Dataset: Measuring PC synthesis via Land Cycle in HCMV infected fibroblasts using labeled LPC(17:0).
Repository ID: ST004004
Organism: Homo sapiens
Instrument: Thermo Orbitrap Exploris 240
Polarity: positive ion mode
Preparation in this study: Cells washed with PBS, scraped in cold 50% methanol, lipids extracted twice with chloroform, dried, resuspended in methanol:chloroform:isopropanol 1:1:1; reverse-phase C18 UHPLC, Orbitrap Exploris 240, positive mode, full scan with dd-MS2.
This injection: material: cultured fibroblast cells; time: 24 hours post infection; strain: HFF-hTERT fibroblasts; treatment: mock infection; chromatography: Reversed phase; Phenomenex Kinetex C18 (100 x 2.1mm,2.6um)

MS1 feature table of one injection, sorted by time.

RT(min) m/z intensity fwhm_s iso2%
10.30 808.7380 6.3e4 6 -
10.30 799.6025 5.1e4 4 -
10.31 1445.0215 9.5e4 9 42
10.31 912.7639 8.3e4 9 -
10.31 702.5429 7.1e4 6 -
10.33 713.6480 8.2e4 8 -
10.40 1433.0216 5.3e4 11 -
10.41 1069.3493 7.0e4 3 -
10.41 1068.3484 6.1e4 3 -
10.41 752.6756 5.9e4 8 -
10.42 990.2823 5.9e4 4 -
10.42 1030.7800 5.6e4 5 -
10.42 752.5576 4.8e4 5 -
10.44 1202.3336 3.4e5 5 91
10.46 1471.0373 6.2e4 15 -
10.46 738.6602 5.8e4 5 -
10.48 655.5657 8.1e4 4 -
10.48 795.6275 4.6e4 3 -
10.48 888.7637 4.6e4 29 -
10.49 812.6541 1.4e5 4 -
10.49 912.7847 4.7e4 4 -
10.50 896.7479 5.4e4 5 -
10.50 897.7514 5.1e4 3 -
10.56 681.5811 1.0e5 5 -
10.57 848.7689 4.8e4 9 -
10.59 1447.0371 1.3e5 12 40
10.60 632.6337 1.2e5 5 -
10.60 744.6626 1.1e5 4 -
10.60 914.7795 7.4e4 18 -
10.60 1451.9926 7.0e4 11 56
10.60 764.6755 6.3e4 7 -
10.61 838.7846 3.0e5 5 -
10.61 660.5688 1.9e5 4 31
10.61 759.6467 1.4e5 5 -
10.61 665.5243 1.1e5 4 24
10.61 1027.7915 5.8e4 3 -
10.67 1473.0521 7.6e4 11 37
10.72 1276.3534 3.4e5 4 -
10.74 565.5188 5.3e4 8 -
10.75 759.6465 3.0e5 5 13
10.75 796.7381 1.3e5 6 -
10.75 775.6203 6.0e4 3 -
10.77 824.7692 2.0e5 7 -
10.79 741.6791 9.7e4 6 -
10.86 513.8426 5.8e4 6 -
10.87 916.7948 4.8e4 21 -
10.90 892.7374 3.4e5 5 18
10.90 976.8317 1.6e5 5 -
10.90 897.6928 8.7e4 5 -
10.92 766.6911 1.1e5 7 -
10.92 850.7847 1.1e5 8 -
10.92 1475.0670 5.6e4 13 -
10.97 1476.0721 6.3e4 12 -
10.98 1101.8110 5.1e4 5 -
11.00 1350.3723 3.1e5 4 -
11.01 792.7066 1.3e5 10 -
11.01 876.8005 9.7e4 11 -
11.03 892.7950 5.0e4 8 -
11.11 868.7375 1.0e5 7 -
11.11 864.8002 9.9e4 9 -
11.12 780.7067 1.4e5 7 -
11.12 902.8162 8.9e4 31 -
11.12 665.3082 4.8e4 22 -
11.12 785.6622 4.6e4 7 -
11.15 818.7223 8.6e4 18 -
11.19 964.8315 2.8e5 5 24
11.19 936.7998 1.8e5 5 -
11.19 915.6822 1.7e5 5 -
11.19 921.7638 1.1e5 4 -
11.19 950.8158 5.8e4 9 -
11.20 787.6779 1.1e5 6 -
11.22 782.7224 5.7e5 6 11
11.22 866.8160 3.1e5 5 19
11.22 504.3126 4.7e4 40 -
11.22 819.7257 4.7e4 17 -
11.23 922.7643 1.6e5 5 -
11.23 901.6460 5.7e4 4 -
11.25 885.6718 3.6e5 5 22
11.25 863.6899 2.9e5 5 19
11.25 768.7067 2.9e5 5 12
11.25 852.8001 2.3e5 6 20
11.25 950.7948 1.8e5 4 42
11.25 806.7223 1.4e5 10 -
11.25 907.7270 1.2e5 4 -
11.25 288.9219 8.5e4 67 -
11.25 773.6622 7.5e4 5 -
11.26 844.7375 1.1e5 12 -
11.27 1424.3906 2.1e5 4 -
11.29 720.6647 7.4e4 4 -
11.30 543.4296 4.9e4 17 -
11.31 617.5262 5.0e4 6 -
11.33 864.8004 9.2e4 6 -
11.34 794.7222 5.8e5 7 11
11.34 878.8158 3.4e5 7 22
11.34 799.6776 1.4e5 7 21
11.35 836.7688 5.4e4 7 -
11.38 209.1172 4.8e5 49 -
11.38 503.3560 8.1e4 91 -
11.38 379.1306 4.5e4 37 -
11.40 940.8288 1.6e5 8 -
11.40 926.8156 5.6e4 4 -
11.40 447.1560 5.1e4 21 -
11.41 875.7085 3.7e5 7 23
11.41 891.6826 1.0e5 7 -
11.42 912.8005 1.1e5 5 -
11.42 1194.8161 4.7e4 16 -
11.44 832.7380 1.1e5 19 -
11.44 282.2790 5.7e4 18 -
11.45 904.8312 6.0e5 7 23
11.45 890.8156 1.6e5 7 -
11.45 862.7845 8.6e4 7 -
11.46 866.8157 3.3e5 5 21
11.46 952.8315 2.5e5 10 -
11.46 825.6933 2.1e5 8 19
11.46 787.6777 1.0e5 5 -
11.46 852.8000 6.8e4 8 -
11.46 900.7999 6.6e4 15 -
11.46 841.6665 6.3e4 7 -
11.46 824.7692 5.7e4 5 -
11.46 548.3581 5.4e4 16 -
11.46 420.3190 5.1e4 15 -
11.46 488.3006 4.9e4 100 -
11.48 917.6979 5.1e5 7 23
11.48 923.7795 2.9e5 7 26
11.48 783.7256 2.6e5 7 -
11.48 968.7687 9.7e4 4 -
11.48 969.7111 6.0e4 5 -
11.48 429.2400 6.0e4 31 -
11.48 910.7841 5.6e4 8 -
11.48 986.7017 5.4e4 5 -
11.49 442.2951 8.2e4 71 -
11.49 599.5031 7.1e4 6 -
11.49 493.2584 5.6e4 62 -
11.49 349.2588 4.5e4 9 -
11.51 1025.9571 6.5e4 7 -
11.52 693.5574 5.2e5 5 15
11.52 924.8358 1.6e5 7 -
11.52 758.6799 1.2e5 4 -
11.52 730.6490 1.1e5 4 -
11.52 759.6831 9.5e4 3 -
11.52 546.3595 5.8e4 113 -
11.53 709.5313 1.0e5 4 -
11.55 1498.4097 1.8e5 5 -
11.55 994.7841 5.6e4 3 -
11.56 930.8469 5.6e5 9 -
11.56 892.8313 4.5e5 7 16
11.56 851.7086 2.1e5 12 -
11.56 916.8317 1.7e5 10 -
11.56 813.6936 1.6e5 7 -
11.56 888.8004 8.7e4 9 -
11.56 1004.8628 8.5e4 8 -
11.56 944.7693 5.6e4 4 -
11.56 443.1847 5.1e4 52 -
11.57 920.7686 1.5e5 7 -
11.57 460.3057 1.1e5 148 -
11.57 850.7846 7.7e4 7 -
11.57 867.6823 5.9e4 10 -
11.59 882.7532 1.0e5 4 -
11.59 708.6647 5.5e4 4 -
11.60 643.5421 6.0e5 4 10
11.60 722.6804 3.5e5 5 -
11.60 638.5867 1.5e5 4 -
11.62 669.5576 1.9e5 9 -
11.62 970.7844 1.0e5 6 -
11.62 858.7529 8.9e4 15 -
11.62 659.5160 8.3e4 4 -
11.63 664.6025 2.2e5 8 -
11.63 748.6958 1.8e5 7 -
11.63 724.5268 7.9e4 7 -
11.63 502.2927 7.1e4 12 -
11.63 853.7149 4.7e4 7 -
11.63 428.1761 4.6e4 63 -
11.64 1132.8627 5.2e4 7 -
11.66 894.8477 1.3e5 7 -
11.66 859.7567 6.0e4 16 -
11.66 470.3687 5.2e4 73 -
11.67 815.7095 6.5e4 7 -
11.68 801.6932 2.8e5 5 -
11.68 839.7084 2.2e5 8 -
11.68 866.8158 1.9e5 5 -
11.68 928.8311 1.7e5 10 -
11.68 838.7843 1.1e5 7 -
11.68 996.8000 9.5e4 6 -
11.68 543.4295 6.2e4 18 -
11.68 945.7117 5.2e4 6 -
11.68 855.6824 5.1e4 7 -
11.68 228.2321 4.8e4 21 -
11.68 575.5031 4.6e4 3 -
11.70 914.8155 5.2e5 6 -
11.70 893.6978 4.2e5 7 17
11.70 920.8534 1.4e5 8 -
11.70 876.8000 1.2e5 12 -
11.70 1030.8784 7.6e4 5 -
11.70 702.3994 5.5e4 21 -
11.70 209.2012 5.1e4 147 -
11.71 698.6801 2.2e5 4 -
11.71 908.7683 1.7e5 7 -
11.71 946.7848 1.5e5 7 -
11.71 992.8627 8.3e4 8 -
11.72 770.6795 3.6e5 5 -
11.72 614.5864 1.1e5 4 -
11.72 900.8360 7.7e4 6 -
11.72 602.4468 6.9e4 6 -
11.72 762.2164 5.6e4 35 -
11.72 335.2791 5.3e4 8 -
11.72 705.5184 4.9e4 12 -
11.72 707.3549 4.5e4 9 -
11.74 741.6285 5.6e5 4 20
11.74 796.6956 2.8e5 5 -
11.74 1411.2029 2.1e5 3 40
11.74 697.5910 2.1e5 4 -
11.74 964.7372 1.9e5 11 -
11.74 1416.1578 1.8e5 3 -
11.74 787.5606 1.5e5 3 -
11.74 728.6334 1.5e5 4 -
11.74 1109.8501 9.8e4 4 -
11.74 380.3523 8.2e4 61 -
11.74 587.4556 6.3e4 28 -
11.74 302.3052 6.2e4 24 -
11.74 399.3662 5.6e4 39 -
11.75 490.3890 8.4e4 21 -
11.75 503.4135 7.0e4 36 -
11.75 661.4922 5.8e4 14 -
11.75 355.0697 5.3e4 10 -
11.77 713.6479 8.0e4 23 -
11.77 911.8782 7.0e4 7 -
11.77 381.2976 5.7e4 53 -
11.77 489.4153 5.6e4 47 -
11.77 484.2751 4.9e4 72 -
11.78 919.7134 5.9e5 7 17
11.78 925.7949 3.9e5 7 18
11.78 864.7999 2.4e5 7 -
11.78 865.8026 2.1e5 6 -
11.78 965.7410 1.6e5 8 -
11.78 843.6824 1.1e5 7 -
11.78 844.6859 9.8e4 6 -
11.78 934.7839 9.6e4 10 -
11.78 912.7999 7.9e4 7 -
11.78 295.1902 4.6e4 10 -
11.79 1572.4279 2.2e5 4 -
11.79 972.8001 9.4e4 16 -
11.79 971.7273 8.8e4 8 -
11.79 725.3654 6.2e4 41 -
11.79 412.1883 5.2e4 5 -
11.79 668.5819 5.0e4 8 -
11.81 892.8314 4.3e5 7 -
11.81 1268.1268 4.0e5 4 49
11.81 1027.9727 1.9e5 6 29
11.81 884.7686 1.6e5 11 -
11.81 952.8315 7.4e4 7 -
11.81 1048.8316 7.3e4 16 -
11.81 454.2280 6.3e4 10 -
11.82 661.5316 3.4e5 5 -
11.82 926.8515 3.3e5 8 17
11.82 710.6803 2.7e5 5 -
11.82 682.6491 2.6e5 4 -
11.82 1263.1716 2.2e5 3 47
11.82 865.7237 1.6e5 10 -
11.82 464.3733 1.1e5 39 -
11.82 335.2791 7.5e4 22 -
11.82 415.2114 7.0e4 35 -
11.82 948.8343 6.9e4 7 -
11.82 551.3559 6.8e4 33 -
11.82 431.2427 6.5e4 21 -
11.82 969.6930 6.1e4 10 -
11.82 685.4350 5.9e4 8 -
11.82 1035.8335 5.5e4 3 -
11.83 732.6647 1.8e5 6 -
11.83 1319.1465 9.6e4 5 -
11.83 550.2171 6.7e4 7 -
11.83 678.3628 5.7e4 7 -
11.83 673.5912 5.3e4 3 -
11.85 760.6958 2.2e5 5 -
11.85 711.5469 1.8e5 5 -
11.85 660.3527 5.9e4 19 -
11.85 790.5582 5.1e4 9 -
11.86 435.3216 7.0e4 30 -
11.86 225.1962 6.5e4 9 -
11.88 1006.8784 5.7e5 5 -
11.88 890.8156 4.3e5 7 -
11.88 992.8625 1.5e5 5 -
11.88 937.8939 1.1e5 8 -
11.88 899.8783 6.8e4 4 -
11.88 486.3019 6.0e4 6 -
11.89 869.6981 3.0e5 8 -
11.89 927.7395 2.6e5 6 -
11.89 964.8314 8.8e4 6 -
11.89 815.7847 8.7e4 5 -
11.89 312.3260 6.1e4 26 -
11.89 944.7176 5.8e4 3 -
11.89 700.2517 5.6e4 7 -
11.89 788.6154 5.0e4 12 -
11.90 815.7090 3.8e5 5 23
11.90 880.8317 2.3e5 6 -
11.90 302.3052 6.4e4 6 -
11.90 537.4874 6.4e4 8 -
11.90 756.6974 4.7e4 5 -
11.92 737.5625 5.2e5 4 14
11.92 776.7277 2.3e5 4 -
11.92 853.8007 2.2e5 8 -
11.92 852.7999 1.4e5 5 -
11.92 699.6065 8.8e4 4 -
11.92 789.5758 7.3e4 3 -
11.92 490.3162 5.6e4 54 -
11.92 1056.8944 5.3e4 10 -
11.92 563.4134 5.2e4 12 -
11.92 282.2790 5.2e4 18 -
11.93 758.6799 4.2e5 5 -
11.93 743.6442 2.7e5 4 -
11.93 692.6336 2.7e5 4 -
11.93 697.5888 2.6e5 5 -
11.93 772.6956 2.0e5 4 -
11.93 575.5029 1.1e5 7 -
11.93 429.2401 7.2e4 12 -
11.93 414.2638 4.8e4 11 -
11.93 420.3448 4.5e4 14 -
11.94 736.6961 3.6e5 4 -
11.94 762.7113 1.8e5 4 -
11.94 678.6176 1.7e5 4 -
11.94 1320.1587 1.6e5 3 -
11.94 371.3580 1.5e5 6 -
11.94 683.5728 1.3e5 4 -
11.94 973.8035 7.0e4 15 -
11.94 907.2580 6.3e4 10 -
11.94 488.3369 6.0e4 65 -
11.94 928.8311 5.5e4 12 -
11.94 676.5558 5.1e4 6 -
11.96 687.5469 3.6e5 5 -
11.96 708.6646 3.6e5 5 -
11.96 1032.8939 3.3e5 6 23
11.96 748.6955 1.2e5 4 -
11.96 722.6802 9.2e4 3 -
11.96 693.6274 9.2e4 4 -
11.96 1018.8778 8.0e4 3 -
11.96 631.4815 6.1e4 21 -
11.96 786.5998 5.9e4 17 -
11.96 504.3125 5.3e4 9 -
11.96 512.2642 4.6e4 9 -
11.96 417.1439 4.6e4 12 -
11.97 953.7556 1.6e5 6 -
11.97 718.5305 8.3e4 30 -
11.97 681.4830 5.5e4 12 -
11.97 420.2461 4.5e4 9 -
11.99 841.8001 2.9e5 7 -
11.99 633.5576 2.4e5 5 -
11.99 925.8937 1.5e5 7 -
11.99 394.1780 5.6e4 12 -
12.00 895.7136 4.8e5 7 27
12.00 878.8154 3.4e5 7 30
12.00 857.6980 2.0e5 7 -
12.00 948.7309 9.6e4 5 -
12.00 947.7267 9.2e4 4 -
12.00 963.9100 7.5e4 6 -
12.00 964.7175 7.2e4 8 -
12.00 489.4153 6.6e4 9 -
12.00 713.6476 6.3e4 15 -
12.01 1008.8940 5.6e5 6 -
12.01 994.8783 3.9e5 5 -
12.01 929.7553 2.9e5 6 -
12.01 915.7393 1.5e5 4 -
12.01 775.6036 5.2e4 6 -
12.01 228.9657 4.6e4 44 -
12.04 1646.4472 1.2e5 3 -
12.04 998.8156 7.9e4 7 -
12.05 738.7117 4.9e5 5 14
12.05 721.5887 4.4e5 4 -
12.05 787.7148 7.8e4 3 -
12.05 988.9073 7.5e4 7 -
12.05 724.6960 7.0e4 3 -
12.05 603.5344 7.0e4 7 -
12.05 660.3527 5.7e4 20 -
12.05 696.6648 5.7e4 5 -
12.07 654.6180 4.2e5 5 -
12.07 462.2658 8.5e4 17 -
12.07 700.2514 7.1e4 13 -
12.07 906.2576 6.4e4 12 -
12.08 921.7290 5.0e5 7 -
12.08 928.8137 2.2e5 7 -
12.08 990.7332 6.4e4 4 -
12.08 835.2373 5.8e4 20 -
12.08 212.2009 5.3e4 13 -
12.08 768.7066 5.0e4 10 -
12.09 936.7996 5.4e5 6 -
12.09 826.7426 4.6e5 4 22
12.09 747.6043 3.6e5 4 -
12.09 951.9099 2.6e5 7 -
12.09 974.8158 1.5e5 11 -
12.09 941.7555 1.2e5 7 -
12.09 891.7396 1.0e5 17 -
12.09 952.8221 8.6e4 7 -
12.09 451.3610 7.6e4 54 -
12.09 834.7553 7.5e4 5 -
12.09 973.7428 7.4e4 8 -
12.09 992.8624 6.7e4 4 -
12.11 886.7843 4.2e5 11 -
12.11 1020.8939 3.0e5 6 -
12.11 1034.9095 2.3e5 7 -
12.11 883.7134 2.3e5 7 -
12.11 829.8004 1.7e5 5 -
12.11 955.7711 1.2e5 7 -
